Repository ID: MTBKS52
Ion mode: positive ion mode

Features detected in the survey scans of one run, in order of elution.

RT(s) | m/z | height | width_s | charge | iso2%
109 | 290.570 | 6.1e0 | 3 | - | -
109 | 514.128 | 2.4e1 | 4 | - | -
109 | 538.133 | 2.3e1 | 5 | - | -
109 | 143.034 | 7.1e0 | 4 | - | -
109 | 155.006 | 4.1e0 | 8 | - | -
110 | 241.155 | 1.6e1 | 3 | - | -
110 | 114.059 | 3.0e0 | 4 | - | -
110 | 102.130 | 9.1e0 | 3 | - | -
110 | 184.973 | 5.2e0 | 4 | - | -
111 | 205.034 | 3.2e1 | 3 | - | -
111 | 128.957 | 2.7e1 | 4 | - | -
111 | 485.107 | 1.8e1 | 2 | - | -
112 | 486.130 | 1.5e1 | 3 | - | -
113 | 119.051 | 3.2e1 | 3 | - | -
113 | 290.981 | 2.4e1 | 4 | - | -
113 | 275.566 | 2.0e1 | 3 | - | -
113 | 615.180 | 3.1e1 | 4 | - | -
113 | 667.072 | 3.1e1 | 2 | - | -
113 | 275.019 | 2.0e1 | 3 | - | -
114 | 298.572 | 3.2e1 | 3 | - | -
114 | 346.061 | 3.2e1 | 2 | - | -
114 | 159.036 | 1.6e1 | 3 | - | -
114 | 449.211 | 1.0e1 | 4 | - | -
114 | 154.989 | 8.1e0 | 5 | - | -
114 | 269.160 | 2.1e1 | 3 | - | -
114 | 111.022 | 1.0e1 | 3 | - | -
115 | 115.971 | 6.1e0 | 9 | - | -
115 | 335.063 | 3.0e0 | 3 | - | -
116 | 123.049 | 1.2e1 | 2 | - | -
116 | 118.086 | 4.1e0 | 3 | - | -
116 | 140.993 | 3.0e0 | 5 | - | -
117 | 104.110 | 3.0e0 | 4 | - | -
117 | 588.076 | 2.0e0 | 3 | - | -
119 | 179.075 | 3.0e0 | 5 | - | -
120 | 229.154 | 2.3e1 | 5 | - | -
120 | 245.000 | 2.0e0 | 4 | - | -
121 | 130.049 | 7.1e0 | 3 | - | -
124 | 182.090 | 3.0e0 | 4 | - | -
124 | 145.929 | 1.1e1 | 5 | - | -
125 | 117.939 | 7.1e0 | 12 | - | -
125 | 169.979 | 6.1e0 | 4 | - | -
125 | 268.110 | 1.9e1 | 4 | - | -
125 | 182.958 | 8.1e0 | 3 | - | -
125 | 143.962 | 8.1e0 | 4 | - | -
125 | 100.506 | 5.1e0 | 6 | - | -
125 | 258.890 | 4.1e0 | 4 | - | -
126 | 113.964 | 3.2e1 | 7 | - | -
126 | 111.976 | 1.0e1 | 4 | - | -
127 | 171.031 | 3.3e1 | 3 | - | -
127 | 112.956 | 5.1e0 | 4 | - | -
128 | 112.964 | 8.1e0 | 3 | - | -
128 | 317.181 | 5.1e0 | 4 | - | -
128 | 307.571 | 4.1e0 | 3 | - | -
128 | 115.965 | 7.1e0 | 8 | - | -
128 | 102.014 | 5.1e0 | 5 | - | -
129 | 145.934 | 1.2e1 | 3 | - | -
129 | 158.006 | 9.1e0 | 3 | - | -
129 | 178.129 | 3.0e0 | 2 | - | -
131 | 101.049 | 2.0e0 | 5 | - | -
131 | 203.088 | 2.2e1 | 2 | - | -
131 | 112.960 | 6.3e0 | 6 | - | -
132 | 143.958 | 1.0e1 | 6 | - | -
132 | 100.514 | 6.1e0 | 6 | - | -
132 | 161.965 | 2.0e0 | 4 | - | -
133 | 111.020 | 1.5e1 | 10 | - | -
133 | 159.960 | 9.1e0 | 4 | - | -
133 | 242.160 | 4.1e0 | 6 | - | -
134 | 114.975 | 1.6e1 | 4 | - | -
134 | 143.047 | 4.1e0 | 4 | - | -
135 | 166.092 | 7.1e0 | 3 | - | -
135 | 148.059 | 2.0e0 | 5 | - | -
135 | 306.036 | 1.4e1 | 4 | - | -
136 | 322.091 | 8.1e0 | 4 | - | -
136 | 139.969 | 7.1e0 | 6 | - | -
136 | 130.011 | 5.1e0 | 4 | - | -
136 | 203.141 | 3.1e1 | 3 | - | -
137 | 208.956 | 3.0e0 | 3 | - | -
139 | 142.956 | 3.0e0 | 4 | - | -
139 | 143.959 | 8.6e0 | 5 | - | -
140 | 130.008 | 6.1e0 | 3 | - | -
140 | 158.007 | 1.3e1 | 9 | - | -
140 | 120.085 | 8.1e0 | 6 | - | -
141 | 159.967 | 1.0e1 | 7 | - | -
141 | 104.098 | 3.0e0 | 4 | - | -
143 | 112.019 | 6.1e0 | 4 | - | -
143 | 102.008 | 3.0e0 | 4 | - | -
144 | 145.933 | 1.7e1 | 6 | - | -
144 | 115.967 | 1.2e1 | 6 | - | -
144 | 101.964 | 3.0e0 | 5 | - | -
145 | 303.883 | 6.1e0 | 4 | - | -
145 | 186.960 | 2.6e1 | 2 | - | -
146 | 151.043 | 3.0e0 | 3 | - | -
148 | 128.956 | 3.3e1 | 2 | - | -
148 | 248.142 | 3.0e0 | 3 | - | -
148 | 102.013 | 6.1e0 | 4 | - | -
149 | 158.002 | 1.4e1 | 7 | - | -
149 | 100.509 | 9.1e0 | 5 | - | -
149 | 112.961 | 7.1e0 | 4 | - | -
149 | 132.105 | 3.0e0 | 5 | - | -
151 | 180.087 | 4.1e0 | 3 | - | -
